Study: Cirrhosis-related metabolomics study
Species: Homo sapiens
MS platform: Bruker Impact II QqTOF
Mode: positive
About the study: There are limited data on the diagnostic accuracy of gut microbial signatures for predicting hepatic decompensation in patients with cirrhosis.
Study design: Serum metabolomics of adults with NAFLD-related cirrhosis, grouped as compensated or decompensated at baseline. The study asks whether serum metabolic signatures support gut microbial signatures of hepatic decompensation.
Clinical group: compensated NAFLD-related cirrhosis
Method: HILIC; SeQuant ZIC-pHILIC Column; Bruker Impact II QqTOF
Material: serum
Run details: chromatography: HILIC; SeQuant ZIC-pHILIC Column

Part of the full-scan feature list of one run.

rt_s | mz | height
73 | 475.305 | 1.4e4
74 | 492.331 | 4.6e4
79 | 344.232 | 3.8e3
79 | 330.217 | 3.7e3
88 | 438.305 | 2.0e4
88 | 458.274 | 8.4e3
88 | 482.274 | 7.1e3
88 | 421.279 | 4.5e3
91 | 410.274 | 5.5e4
91 | 436.289 | 1.9e4
91 | 393.247 | 1.5e4
91 | 434.274 | 7.4e3
91 | 785.482 | 5.4e3
91 | 802.510 | 4.3e3
91 | 419.262 | 3.7e3
91 | 828.523 | 3.0e3
91 | 813.513 | 2.9e3
93 | 422.311 | 3.4e3
96 | 439.231 | 3.9e3
108 | 680.490 | 1.0e5
108 | 663.463 | 3.6e4
108 | 722.516 | 2.8e3
111 | 577.490 | 5.3e3
111 | 597.517 | 3.6e3
111 | 575.475 | 3.5e3
114 | 393.293 | 4.1e4
114 | 602.438 | 3.1e4
114 | 631.459 | 2.6e4
114 | 580.425 | 2.4e4
114 | 609.445 | 2.3e4
114 | 660.480 | 2.2e4
114 | 558.410 | 2.2e4
114 | 587.432 | 2.0e4
114 | 551.403 | 2.0e4
114 | 529.390 | 2.0e4
114 | 638.466 | 1.8e4
114 | 616.453 | 1.5e4
114 | 682.995 | 1.5e4
114 | 536.398 | 1.5e4
114 | 711.514 | 1.4e4
114 | 507.377 | 1.3e4
114 | 500.369 | 1.2e4
114 | 689.500 | 1.2e4
114 | 565.419 | 1.2e4
114 | 376.266 | 1.2e4
114 | 514.384 | 1.1e4
114 | 667.488 | 1.1e4
114 | 594.440 | 1.0e4
114 | 478.355 | 9.7e3
114 | 718.521 | 9.2e3
114 | 543.406 | 8.8e3
114 | 485.363 | 8.7e3
114 | 645.473 | 8.2e3
114 | 1000.799 | 7.6e3
114 | 471.348 | 6.6e3
114 | 572.425 | 6.6e3
114 | 113.063 | 6.5e3
114 | 304.182 | 6.4e3
114 | 456.344 | 6.0e3
114 | 612.528 | 6.0e3
114 | 317.276 | 5.8e3
114 | 623.459 | 5.6e3
114 | 492.372 | 5.5e3
114 | 463.349 | 5.3e3
114 | 614.543 | 5.1e3
114 | 281.254 | 5.1e3
114 | 769.553 | 5.0e3
114 | 696.505 | 5.0e3
114 | 595.502 | 4.8e3
114 | 287.155 | 4.7e3
114 | 279.238 | 4.6e3
114 | 299.265 | 3.2e3
114 | 674.991 | 2.9e3
117 | 675.685 | 4.8e4
117 | 338.348 | 3.5e4
117 | 675.486 | 2.7e4
117 | 646.465 | 2.7e4
117 | 653.473 | 2.5e4
117 | 624.451 | 2.4e4
117 | 697.499 | 2.4e4
117 | 690.493 | 2.4e4
117 | 704.507 | 2.3e4
117 | 573.417 | 2.3e4
117 | 668.479 | 2.2e4
117 | 748.534 | 2.2e4
117 | 617.444 | 2.1e4
117 | 595.431 | 2.1e4
117 | 719.511 | 2.0e4
117 | 661.472 | 2.0e4
117 | 588.424 | 1.9e4
117 | 726.520 | 1.9e4
117 | 639.458 | 1.9e4
117 | 544.396 | 1.7e4
117 | 733.528 | 1.6e4
117 | 566.410 | 1.5e4
117 | 777.555 | 1.5e4
117 | 755.541 | 1.4e4
117 | 522.382 | 1.4e4
117 | 610.439 | 1.3e4
117 | 799.569 | 1.2e4
117 | 581.417 | 1.2e4
117 | 806.578 | 1.1e4
117 | 515.374 | 9.6e3
117 | 850.606 | 9.3e3
117 | 784.561 | 8.7e3
117 | 537.390 | 8.6e3
117 | 740.535 | 8.0e3
117 | 828.588 | 7.2e3
117 | 493.361 | 7.1e3
117 | 763.049 | 6.5e3
117 | 723.670 | 6.2e3
117 | 508.368 | 5.8e3
117 | 559.904 | 5.7e3
117 | 835.597 | 5.5e3
117 | 791.565 | 5.3e3
117 | 226.186 | 5.3e3
117 | 908.650 | 5.1e3
117 | 244.196 | 5.0e3
117 | 952.679 | 4.7e3
117 | 857.610 | 4.4e3
117 | 813.582 | 4.2e3
117 | 449.334 | 4.1e3
117 | 464.340 | 4.0e3
117 | 747.539 | 3.7e3
117 | 982.696 | 3.6e3
120 | 741.527 | 1.8e4
120 | 734.521 | 1.8e4
120 | 712.507 | 1.7e4
120 | 632.454 | 1.7e4
120 | 770.548 | 1.6e4
120 | 792.563 | 1.6e4
120 | 618.444 | 1.6e4
120 | 352.328 | 1.6e4
120 | 705.501 | 1.5e4
120 | 763.540 | 1.5e4
120 | 603.432 | 1.3e4
120 | 785.555 | 1.3e4
120 | 756.535 | 1.2e4
120 | 821.582 | 1.2e4
120 | 814.575 | 1.1e4
120 | 530.387 | 9.8e3
120 | 683.986 | 9.7e3
120 | 843.596 | 8.4e3
120 | 728.013 | 8.2e3
120 | 865.610 | 7.9e3
120 | 894.634 | 7.8e3
120 | 552.397 | 7.5e3
120 | 647.653 | 7.0e3
120 | 858.603 | 7.0e3
120 | 880.621 | 6.9e3
120 | 837.089 | 6.5e3
120 | 486.357 | 6.3e3
120 | 938.666 | 5.7e3
120 | 872.615 | 5.5e3
120 | 647.958 | 5.5e3
120 | 901.636 | 4.2e3
120 | 457.333 | 3.9e3
120 | 879.623 | 3.6e3
120 | 618.937 | 3.6e3
120 | 354.343 | 3.5e3
120 | 469.396 | 3.1e3
120 | 549.062 | 2.7e3
123 | 560.405 | 1.1e4
123 | 516.377 | 1.0e4
123 | 472.352 | 7.6e3
123 | 794.556 | 7.3e3
123 | 545.385 | 6.0e3
123 | 772.043 | 5.7e3
123 | 909.639 | 5.6e3
123 | 501.360 | 5.5e3
123 | 303.239 | 5.4e3
123 | 611.430 | 5.3e3
123 | 479.347 | 5.1e3
123 | 887.626 | 5.0e3
123 | 691.988 | 5.0e3
123 | 852.096 | 4.9e3
123 | 428.328 | 4.7e3
123 | 838.584 | 4.2e3
123 | 665.808 | 4.0e3
123 | 631.784 | 3.9e3
123 | 743.021 | 3.9e3
123 | 538.381 | 3.9e3
123 | 521.427 | 3.9e3
123 | 384.303 | 3.8e3
123 | 568.408 | 3.8e3
123 | 563.739 | 3.7e3
123 | 627.112 | 3.7e3
123 | 641.459 | 3.7e3
123 | 636.454 | 3.5e3
123 | 714.001 | 3.4e3
123 | 494.352 | 3.4e3
123 | 597.760 | 3.3e3
123 | 617.108 | 3.3e3
123 | 751.536 | 3.2e3
123 | 916.644 | 3.2e3
123 | 583.086 | 3.2e3
123 | 670.812 | 3.1e3
123 | 310.317 | 3.1e3
123 | 602.766 | 3.1e3
123 | 567.903 | 3.0e3
